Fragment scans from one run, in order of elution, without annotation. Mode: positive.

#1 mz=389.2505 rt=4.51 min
peak 149.021 9, peak 205.128 11, peak 233.892 10, peak 237.928 9, peak 252.920 9,
peak 281.809 9, peak 286.914 13, peak 330.844 9, peak 387.234 22, peak 389.253 100

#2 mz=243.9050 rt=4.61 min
peak 127.133 46, peak 135.053 47, peak 140.142 77, peak 141.148 96, peak 181.109 66,
peak 209.153 55, peak 210.888 61, peak 213.931 51, peak 215.132 51, peak 226.173 100

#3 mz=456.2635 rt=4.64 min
peak 289.973 35, peak 328.275 32, peak 364.843 33, peak 368.839 43, peak 379.879 32,
peak 403.155 37, peak 418.814 41, peak 419.221 32, peak 433.688 31, peak 456.262 100

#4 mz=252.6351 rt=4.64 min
peak 159.120 56, peak 167.104 53, peak 194.044 49, peak 196.913 56, peak 205.130 52,
peak 212.940 49, peak 216.935 80, peak 234.948 100, peak 243.023 45, peak 251.129 49

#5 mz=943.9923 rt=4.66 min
peak 148.006 37, peak 187.107 36, peak 251.179 46, peak 569.033 34, peak 670.735 42,
peak 740.187 51, peak 742.431 45, peak 755.749 35, peak 899.025 53, peak 944.000 100

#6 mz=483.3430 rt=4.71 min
peak 156.062 53, peak 199.114 48, peak 234.931 52, peak 295.198 59, peak 301.192 53,
peak 311.261 51, peak 337.242 100, peak 350.909 55, peak 412.285 84, peak 481.264 48

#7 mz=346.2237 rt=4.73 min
peak 102.054 32, peak 140.961 30, peak 173.137 36, peak 174.077 46, peak 180.015 29,
peak 230.140 100, peak 231.143 36, peak 238.121 32, peak 285.899 32, peak 286.201 57

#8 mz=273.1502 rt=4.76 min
peak 107.085 69, peak 141.061 72, peak 156.889 81, peak 188.086 79, peak 197.109 85,
peak 222.023 75, peak 222.142 100, peak 227.136 76, peak 235.121 76, peak 244.131 72

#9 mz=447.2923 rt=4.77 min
peak 109.100 8, peak 220.871 9, peak 239.095 8, peak 293.232 11, peak 328.322 9,
peak 330.862 9, peak 349.237 7, peak 381.137 8, peak 426.728 7, peak 447.292 100

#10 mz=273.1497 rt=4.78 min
peak 99.997 47, peak 105.067 70, peak 107.093 49, peak 113.985 100, peak 129.018 46,
peak 136.022 47, peak 162.909 44, peak 166.939 48, peak 170.045 68, peak 171.079 46

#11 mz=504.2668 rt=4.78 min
peak 117.088 34, peak 123.042 29, peak 135.118 38, peak 220.933 47, peak 227.010 31,
peak 265.104 31, peak 283.867 42, peak 321.384 37, peak 454.813 31, peak 504.261 100

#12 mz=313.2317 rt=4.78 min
peak 122.998 43, peak 153.056 40, peak 183.102 46, peak 184.113 58, peak 185.115 48,
peak 223.869 43, peak 241.140 42, peak 251.911 51, peak 268.208 82, peak 313.228 100

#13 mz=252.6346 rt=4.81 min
peak 138.098 51, peak 142.095 54, peak 149.071 52, peak 149.093 100, peak 155.124 54,
peak 197.065 48, peak 200.944 54, peak 203.849 57, peak 232.935 54, peak 234.950 67

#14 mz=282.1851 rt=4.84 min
peak 98.981 21, peak 117.069 28, peak 144.131 26, peak 172.940 22, peak 184.108 100,
peak 184.208 29, peak 185.116 34, peak 189.050 23, peak 225.940 30, peak 261.928 23

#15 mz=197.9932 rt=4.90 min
peak 84.870 38, peak 87.932 35, peak 120.927 35, peak 122.952 41, peak 127.039 39,
peak 134.940 38, peak 138.961 60, peak 140.957 100, peak 148.064 41, peak 174.985 65

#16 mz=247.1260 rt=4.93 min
peak 128.023 35, peak 131.043 36, peak 135.051 100, peak 136.056 31, peak 136.970 33,
peak 167.065 39, peak 174.068 34, peak 177.885 43, peak 178.919 44, peak 194.941 33

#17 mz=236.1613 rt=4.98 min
peak 138.955 75, peak 150.955 68, peak 156.972 100, peak 160.908 70, peak 163.109 85,
peak 166.962 68, peak 168.974 60, peak 198.930 64, peak 216.943 64, peak 218.932 64

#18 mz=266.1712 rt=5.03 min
peak 109.066 52, peak 121.100 54, peak 123.077 100, peak 133.064 50, peak 136.931 48,
peak 173.907 50, peak 182.185 52, peak 211.927 67, peak 214.919 47, peak 230.903 56

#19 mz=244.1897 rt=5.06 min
peak 107.086 89, peak 121.098 100, peak 124.124 70, peak 139.070 54, peak 155.918 55,
peak 156.173 94, peak 163.149 55, peak 174.028 55, peak 195.907 63, peak 207.108 54

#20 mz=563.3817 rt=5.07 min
peak 132.052 43, peak 153.076 47, peak 235.118 34, peak 278.176 38, peak 282.926 37,
peak 319.123 39, peak 428.050 43, peak 460.839 40, peak 487.926 34, peak 563.373 100

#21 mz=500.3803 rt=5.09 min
peak 131.068 77, peak 153.187 89, peak 175.130 100, peak 209.115 75, peak 311.146 79,
peak 314.130 91, peak 387.889 95, peak 392.884 88, peak 410.772 86, peak 498.232 93

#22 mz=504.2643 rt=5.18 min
peak 301.206 19, peak 333.114 22, peak 371.055 20, peak 376.044 18, peak 391.306 21,
peak 427.827 22, peak 468.734 19, peak 470.757 19, peak 502.456 18, peak 504.263 100

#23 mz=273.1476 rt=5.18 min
peak 128.118 40, peak 128.973 40, peak 158.924 40, peak 188.088 40, peak 192.920 40,
peak 223.158 49, peak 226.121 90, peak 231.118 43, peak 244.130 100, peak 252.971 44

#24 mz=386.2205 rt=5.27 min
peak 120.079 26, peak 125.092 31, peak 138.067 30, peak 145.119 28, peak 183.068 56,
peak 201.079 100, peak 205.133 26, peak 219.089 43, peak 237.105 95, peak 272.127 27

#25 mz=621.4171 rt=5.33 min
peak 138.997 23, peak 195.099 27, peak 198.862 25, peak 217.128 25, peak 368.002 25,
peak 437.039 27, peak 560.105 24, peak 593.354 23, peak 619.408 33, peak 621.424 100

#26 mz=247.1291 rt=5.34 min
peak 105.014 29, peak 116.951 27, peak 131.045 24, peak 135.051 100, peak 143.006 29,
peak 148.074 27, peak 171.076 23, peak 201.083 27, peak 205.943 31, peak 219.097 25

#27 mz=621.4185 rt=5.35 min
peak 261.158 30, peak 273.159 37, peak 307.867 42, peak 331.170 29, peak 386.909 33,
peak 452.993 29, peak 460.800 34, peak 515.969 34, peak 579.751 28, peak 621.414 100

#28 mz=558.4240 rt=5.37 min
peak 117.088 100, peak 118.092 72, peak 184.070 70, peak 233.168 57, peak 250.178 76,
peak 362.866 60, peak 407.241 60, peak 434.265 67, peak 434.949 67, peak 446.754 76

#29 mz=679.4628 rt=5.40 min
peak 221.108 25, peak 235.123 25, peak 323.193 27, peak 437.181 38, peak 437.208 29,
peak 470.205 27, peak 543.133 26, peak 590.807 29, peak 599.508 26, peak 679.457 100

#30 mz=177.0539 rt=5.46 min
peak 44.909 43, peak 84.064 6, peak 105.067 30, peak 110.052 52, peak 112.025 46,
peak 121.026 43, peak 138.948 44, peak 156.964 38, peak 174.967 100, peak 175.019 39

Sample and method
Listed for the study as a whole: Acropora, Porites
Acquired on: maXis
Study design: Coral holobionts on remote reef islands were sampled along transects across the interface with competing algae or other corals. Samples A to E run from coral, through the interaction zone, into the competitor. The study tests how self versus non-self interactions change the coral metabolome.
Material: coral or algae tissue disc
Extract: 70% methanol
Method: maXis qTOF positive mode
Transect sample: D
Setting: Millennium island
Title: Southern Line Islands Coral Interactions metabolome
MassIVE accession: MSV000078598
